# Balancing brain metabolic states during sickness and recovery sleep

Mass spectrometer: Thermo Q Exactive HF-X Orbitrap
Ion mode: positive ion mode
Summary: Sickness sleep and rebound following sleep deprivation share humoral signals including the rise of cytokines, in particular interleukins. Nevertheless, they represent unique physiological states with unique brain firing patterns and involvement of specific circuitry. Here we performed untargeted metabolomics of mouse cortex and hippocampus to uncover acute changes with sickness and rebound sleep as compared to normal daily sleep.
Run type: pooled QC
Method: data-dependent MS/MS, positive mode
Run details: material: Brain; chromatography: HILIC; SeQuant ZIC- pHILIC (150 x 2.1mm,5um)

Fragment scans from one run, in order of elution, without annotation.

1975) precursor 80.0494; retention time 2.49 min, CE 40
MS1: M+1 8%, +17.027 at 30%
Peak,m/e,Int. [%]
1,53.0389,1.3
2,80.0493,100.0

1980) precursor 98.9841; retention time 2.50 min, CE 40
Peak,m/e,Int. [%]
1,71.0488,4.1
2,72.0807,8.4
3,81.0699,3.7
4,85.9704,2.6
5,98.9841,100.0

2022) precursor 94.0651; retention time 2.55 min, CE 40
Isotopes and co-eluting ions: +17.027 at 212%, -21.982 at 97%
Peak,m/e,Int. [%]
1,52.2306,1.3
2,63.8214,1.2
3,69.7150,1.1
4,70.4690,1.1
5,84.8770,1.5
6,88.3651,1.2
7,94.0650,100.0

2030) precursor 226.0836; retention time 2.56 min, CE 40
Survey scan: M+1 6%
Peak,m/e,Int. [%]
1,70.0487,50.1
2,76.0816,45.7
3,81.0698,68.5
4,86.0046,48.9
5,88.0755,90.2
6,91.0540,89.8
7,102.0916,54.7
8,114.8674,57.4
9,180.1741,100.0
10,193.1856,56.3
11,226.0859,85.3

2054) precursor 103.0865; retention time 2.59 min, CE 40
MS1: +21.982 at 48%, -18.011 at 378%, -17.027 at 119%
Peak,m/e,Int. [%]
1,59.0605,100.0
2,85.0841,26.1
3,103.0872,20.5

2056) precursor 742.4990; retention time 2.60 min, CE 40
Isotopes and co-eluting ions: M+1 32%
Peak,m/e,Int. [%]
1,61.8928,17.9
2,159.0765,45.7
3,168.8694,18.4
4,225.0111,20.5
5,234.7647,23.2
6,274.9757,19.4
7,422.3857,25.0
8,473.1902,100.0
9,529.2485,22.1
10,742.5005,45.7

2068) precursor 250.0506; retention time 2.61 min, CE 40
Peak,m/e,Int. [%]
1,160.9669,37.9
2,162.0993,11.3
3,227.0213,13.5
4,227.0416,13.9
5,229.0010,22.5
6,250.0508,100.0

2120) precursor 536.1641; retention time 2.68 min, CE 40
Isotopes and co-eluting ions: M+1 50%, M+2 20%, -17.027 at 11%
Peak,m/e,Int. [%]
1,69.9569,6.2
2,73.0468,24.6
3,91.0574,22.2
4,103.9991,5.7
5,109.0755,5.0
6,149.0450,22.2
7,167.0556,35.9
8,225.0425,11.8
9,266.9979,7.4
10,281.0507,10.2
11,283.0297,9.8
12,299.0617,100.0
13,344.9754,21.8
14,359.0291,9.2
15,410.6976,5.7
16,415.0374,8.7
17,471.0809,5.7
18,503.1068,12.1

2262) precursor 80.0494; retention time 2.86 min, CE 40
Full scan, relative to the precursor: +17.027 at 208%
Peak,m/e,Int. [%]
1,53.0387,0.9
2,80.0493,100.0

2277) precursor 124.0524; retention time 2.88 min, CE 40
Peak,m/e,Int. [%]
1,80.0494,45.8
2,81.0528,85.3
3,83.0605,100.0
4,107.0603,22.9

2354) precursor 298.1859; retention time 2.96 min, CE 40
Peak,m/e,Int. [%]
1,61.0107,4.0
2,136.0617,100.0

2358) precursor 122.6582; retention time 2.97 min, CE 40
Peak,m/e,Int. [%]
1,78.0336,13.8
2,80.0494,100.0
3,96.0442,18.1
4,106.0288,14.8

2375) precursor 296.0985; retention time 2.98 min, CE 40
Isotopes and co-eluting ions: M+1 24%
Peak,m/e,Int. [%]
1,136.0616,100.0
2,296.0983,23.8

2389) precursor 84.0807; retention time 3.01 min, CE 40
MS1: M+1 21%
Peak,m/e,Int. [%]
1,56.0497,12.4
2,76.0437,4.6
3,84.0806,100.0

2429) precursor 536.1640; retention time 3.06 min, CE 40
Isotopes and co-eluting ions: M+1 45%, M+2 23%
Peak,m/e,Int. [%]
1,73.0468,27.3
2,91.0575,26.2
3,103.0302,5.3
4,149.0451,24.3
5,167.0554,50.6
6,172.9632,7.5
7,225.0425,12.2
8,232.8154,12.4
9,239.0948,10.2
10,266.9986,13.0
11,281.0506,14.6
12,283.0315,15.8
13,299.0615,100.0
14,299.7604,6.3
15,344.9761,13.8
16,359.0302,12.2
17,415.0371,19.1
18,503.1073,15.6

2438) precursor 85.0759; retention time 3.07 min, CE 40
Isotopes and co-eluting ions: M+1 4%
Peak,m/e,Int. [%]
1,68.0245,41.5
2,85.0759,100.0

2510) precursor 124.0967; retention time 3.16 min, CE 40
Peak,m/e,Int. [%]
1,60.0716,9.6
2,81.0527,22.3
3,83.0603,100.0
4,107.0602,29.8

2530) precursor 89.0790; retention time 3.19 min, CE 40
Peak,m/e,Int. [%]
1,61.0478,7.1
2,71.0685,10.7
3,72.0443,78.0
4,72.0808,5.4
5,89.0787,100.0

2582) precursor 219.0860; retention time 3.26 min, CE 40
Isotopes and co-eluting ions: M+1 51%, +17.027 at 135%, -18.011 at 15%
Peak,m/e,Int. [%]
1,55.0179,9.6
2,55.0544,11.3
3,71.0490,55.7
4,73.0283,18.6
5,83.0490,56.5
6,89.0597,8.5
7,90.9257,4.9
8,95.0491,6.2
9,101.0232,77.4
10,101.0595,28.2
11,119.0702,6.1
12,119.0861,7.6
13,121.1013,6.9
14,133.1013,5.6
15,171.0657,5.6
16,201.0749,11.7
17,203.1428,42.3
18,219.0859,100.0

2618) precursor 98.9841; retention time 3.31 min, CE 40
Peak,m/e,Int. [%]
1,71.0490,5.8
2,79.0538,4.3
3,81.0444,4.3
4,82.0286,4.1
5,98.9840,100.0

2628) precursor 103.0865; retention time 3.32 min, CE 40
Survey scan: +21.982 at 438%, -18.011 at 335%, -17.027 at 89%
Peak,m/e,Int. [%]
1,64.5865,100.0

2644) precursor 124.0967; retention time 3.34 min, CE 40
Peak,m/e,Int. [%]
1,60.0764,7.7
2,83.0602,100.0
3,107.0603,19.5

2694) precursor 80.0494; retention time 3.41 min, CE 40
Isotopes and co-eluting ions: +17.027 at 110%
Peak,m/e,Int. [%]
1,80.0246,1.2
2,80.0493,100.0

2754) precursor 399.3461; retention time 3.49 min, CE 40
Peak,m/e,Int. [%]
1,64.6094,20.0
2,98.0725,16.8
3,132.7310,17.0
4,191.6053,20.4
5,227.6419,100.0
6,296.2964,27.0
7,304.2779,34.0

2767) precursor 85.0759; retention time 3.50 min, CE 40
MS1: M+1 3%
Peak,m/e,Int. [%]
1,57.0699,31.5
2,68.0242,50.9
3,85.0758,100.0

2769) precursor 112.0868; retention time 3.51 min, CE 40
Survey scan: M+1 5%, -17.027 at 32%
Peak,m/e,Int. [%]
1,57.0450,45.1
2,67.0541,13.0
3,70.0650,52.9
4,70.0732,17.2
5,95.0603,78.7
6,112.0867,100.0

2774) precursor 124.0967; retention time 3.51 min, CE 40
Peak,m/e,Int. [%]
1,83.0602,100.0
2,107.0600,23.1

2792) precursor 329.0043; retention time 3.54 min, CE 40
Peak,m/e,Int. [%]
1,98.9840,100.0
2,174.9918,13.1
3,176.9892,8.3
4,252.9966,4.0

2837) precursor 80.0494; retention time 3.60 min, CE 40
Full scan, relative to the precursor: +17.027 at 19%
Peak,m/e,Int. [%]
1,80.0493,100.0

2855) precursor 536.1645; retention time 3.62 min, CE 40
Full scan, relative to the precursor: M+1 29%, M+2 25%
Peak,m/e,Int. [%]
1,73.0466,28.0
2,75.0121,5.8
3,91.0572,19.2
4,149.0444,27.3
5,167.0408,6.7
6,167.0549,35.0
7,229.2706,21.4
8,239.0948,6.1
9,267.0016,6.5
10,281.0511,14.6
11,283.0297,11.6
12,299.0612,100.0
13,304.2990,7.8
14,344.9753,19.4
15,415.0350,22.8

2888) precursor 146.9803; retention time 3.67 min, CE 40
Peak,m/e,Int. [%]
1,62.0694,6.1
2,64.9274,23.1
3,88.0915,6.0
4,91.0547,15.9
5,92.0402,5.5
6,105.9540,8.7
7,119.0860,8.2
8,123.9642,100.0
9,129.0699,7.8

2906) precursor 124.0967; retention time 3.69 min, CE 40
Peak,m/e,Int. [%]
1,60.0736,9.7
2,83.0602,100.0
3,107.0602,21.8

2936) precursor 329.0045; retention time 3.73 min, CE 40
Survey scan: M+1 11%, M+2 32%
Peak,m/e,Int. [%]
1,98.9840,100.0
2,174.9917,17.0
3,176.9881,6.2

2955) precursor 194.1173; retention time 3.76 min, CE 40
Peak,m/e,Int. [%]
1,59.0492,4.2
2,71.0728,16.1
3,72.0807,100.0
4,123.0108,44.6
5,135.0440,6.5
6,194.1174,8.9

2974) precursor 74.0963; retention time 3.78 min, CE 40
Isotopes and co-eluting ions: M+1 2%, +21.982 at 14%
Peak,m/e,Int. [%]
1,57.0448,1.5
2,74.0963,100.0

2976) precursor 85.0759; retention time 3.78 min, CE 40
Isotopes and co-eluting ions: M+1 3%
Peak,m/e,Int. [%]
1,57.0790,27.7
2,85.0761,100.0

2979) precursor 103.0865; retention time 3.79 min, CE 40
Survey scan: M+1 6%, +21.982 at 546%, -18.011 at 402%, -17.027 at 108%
Peak,m/e,Int. [%]
1,59.0604,100.0
2,95.9189,64.9
3,103.0872,65.9

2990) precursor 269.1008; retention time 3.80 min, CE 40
Peak,m/e,Int. [%]
1,136.0616,100.0
2,137.0662,81.4

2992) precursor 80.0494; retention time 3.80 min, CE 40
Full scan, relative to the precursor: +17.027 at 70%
Peak,m/e,Int. [%]
1,54.4962,1.1
2,72.9113,1.1
3,80.0493,100.0

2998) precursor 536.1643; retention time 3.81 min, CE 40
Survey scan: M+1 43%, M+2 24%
Peak,m/e,Int. [%]
1,73.0468,39.2
2,76.0274,6.2
3,91.0573,30.2
4,149.0447,20.3
5,167.0556,31.8
6,232.7681,8.8
7,239.0943,7.8
8,266.9986,19.0
9,281.0530,12.5
10,283.0288,11.8
11,299.0613,100.0
12,304.2890,7.6
13,344.9759,15.5
14,362.8889,6.8
15,415.0372,12.0
16,503.1095,13.2

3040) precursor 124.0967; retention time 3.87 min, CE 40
Peak,m/e,Int. [%]
1,83.0602,100.0
2,107.0601,21.7

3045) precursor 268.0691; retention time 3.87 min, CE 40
Peak,m/e,Int. [%]
1,136.0616,100.0

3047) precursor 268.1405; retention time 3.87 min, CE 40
Peak,m/e,Int. [%]
1,136.0617,100.0

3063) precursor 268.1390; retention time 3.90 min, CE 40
Peak,m/e,Int. [%]
1,136.0617,100.0

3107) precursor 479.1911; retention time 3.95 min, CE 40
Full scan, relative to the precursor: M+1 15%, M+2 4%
Peak,m/e,Int. [%]
1,90.0913,5.0
2,123.0106,6.0
3,212.0949,100.0

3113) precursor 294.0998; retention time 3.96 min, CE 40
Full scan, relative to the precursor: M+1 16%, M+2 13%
Peak,m/e,Int. [%]
1,136.0617,100.0
2,294.0998,15.6

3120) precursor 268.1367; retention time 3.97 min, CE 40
Peak,m/e,Int. [%]
1,136.0617,100.0

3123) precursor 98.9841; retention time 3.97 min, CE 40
Peak,m/e,Int. [%]
1,53.0440,3.0
2,55.0180,3.8
3,71.0492,4.1
4,72.0446,3.7
5,72.0808,3.3
6,81.0699,3.5
7,82.0285,4.8
8,82.0651,5.6
9,98.9841,100.0

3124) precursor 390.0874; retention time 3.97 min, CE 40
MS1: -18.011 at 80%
Peak,m/e,Int. [%]
1,136.0618,100.0
2,372.0775,6.8
3,390.0875,6.7

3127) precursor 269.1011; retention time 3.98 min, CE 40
Peak,m/e,Int. [%]
1,136.0617,100.0
2,137.0663,83.9

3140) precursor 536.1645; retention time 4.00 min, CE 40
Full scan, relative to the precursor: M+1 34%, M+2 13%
Peak,m/e,Int. [%]
1,73.0429,7.5
2,73.0466,43.6
3,91.0575,22.1
4,131.9254,8.5
5,149.0451,22.5
6,167.0555,32.4
7,230.2914,8.2
8,266.9995,12.9
9,281.0497,10.5
10,283.0320,12.6
11,299.0609,100.0
12,304.2652,8.1
13,304.3018,13.7
14,344.9764,19.8
15,398.0656,8.3
16,415.0385,25.1
17,503.1064,13.9

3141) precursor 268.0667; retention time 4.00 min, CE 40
Peak,m/e,Int. [%]
1,136.0617,100.0

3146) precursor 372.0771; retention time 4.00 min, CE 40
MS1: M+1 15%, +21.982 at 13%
Peak,m/e,Int. [%]
1,73.0467,6.4
2,91.0575,10.6
3,136.0618,100.0
4,269.9785,5.3
5,286.0098,5.5
6,356.0707,10.4
7,372.0769,13.9

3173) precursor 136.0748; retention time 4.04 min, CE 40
Peak,m/e,Int. [%]
1,94.0398,19.7
2,119.0353,100.0

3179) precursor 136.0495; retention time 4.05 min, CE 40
Peak,m/e,Int. [%]
1,94.0398,26.6
2,119.0351,100.0

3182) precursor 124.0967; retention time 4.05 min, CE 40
Peak,m/e,Int. [%]
1,66.0339,9.9
2,83.0604,100.0
3,90.0723,8.9
4,107.0603,34.9

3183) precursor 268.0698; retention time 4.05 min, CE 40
Peak,m/e,Int. [%]
1,136.0617,100.0

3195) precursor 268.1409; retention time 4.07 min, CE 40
Peak,m/e,Int. [%]
1,136.0617,100.0

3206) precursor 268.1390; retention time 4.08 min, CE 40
Peak,m/e,Int. [%]
1,136.0617,100.0

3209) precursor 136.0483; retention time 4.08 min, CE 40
Peak,m/e,Int. [%]
1,94.0399,34.1
2,119.0351,100.0

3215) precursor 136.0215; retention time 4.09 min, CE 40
Peak,m/e,Int. [%]
1,94.0399,26.3
2,119.0351,100.0
3,136.0224,58.7

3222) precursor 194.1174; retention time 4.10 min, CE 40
Peak,m/e,Int. [%]
1,71.0728,15.8
2,72.0806,100.0
3,123.0109,41.5
4,135.0435,5.4
5,147.0803,4.1
6,194.1173,8.0

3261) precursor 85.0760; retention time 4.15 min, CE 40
Peak,m/e,Int. [%]
1,67.0544,36.7
2,68.0244,43.6
3,85.0762,100.0

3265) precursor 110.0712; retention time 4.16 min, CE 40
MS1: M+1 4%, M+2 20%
Peak,m/e,Int. [%]
1,82.0650,38.3
2,86.0318,20.2
3,107.1139,16.2
4,110.0714,100.0

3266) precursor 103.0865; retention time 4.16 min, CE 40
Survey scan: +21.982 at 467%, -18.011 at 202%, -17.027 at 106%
Peak,m/e,Int. [%]
1,59.0605,100.0

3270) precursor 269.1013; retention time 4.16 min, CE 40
Peak,m/e,Int. [%]
1,136.0617,100.0
2,137.0662,83.0

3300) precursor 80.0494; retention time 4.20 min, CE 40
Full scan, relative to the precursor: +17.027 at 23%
Peak,m/e,Int. [%]
1,53.0388,1.4
2,80.0493,100.0

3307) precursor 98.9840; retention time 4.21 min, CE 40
Peak,m/e,Int. [%]
1,71.0492,4.0
2,81.0699,3.1
3,82.0287,3.6
4,98.9841,100.0

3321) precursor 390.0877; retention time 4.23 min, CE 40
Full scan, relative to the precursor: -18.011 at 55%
Peak,m/e,Int. [%]
1,136.0617,100.0
2,372.0782,5.7
3,390.0860,5.0

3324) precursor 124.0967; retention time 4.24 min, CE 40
Peak,m/e,Int. [%]
1,60.0721,9.5
2,83.0602,100.0
3,107.0603,25.2

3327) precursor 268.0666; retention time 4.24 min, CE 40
Peak,m/e,Int. [%]
1,136.0617,100.0

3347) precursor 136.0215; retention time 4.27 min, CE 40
Peak,m/e,Int. [%]
1,94.0399,17.3
2,119.0351,86.8
3,136.0219,100.0

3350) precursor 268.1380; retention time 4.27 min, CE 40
Peak,m/e,Int. [%]
1,136.0617,100.0

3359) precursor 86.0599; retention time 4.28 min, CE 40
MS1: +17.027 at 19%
Peak,m/e,Int. [%]
1,69.0334,5.6
2,86.0599,100.0
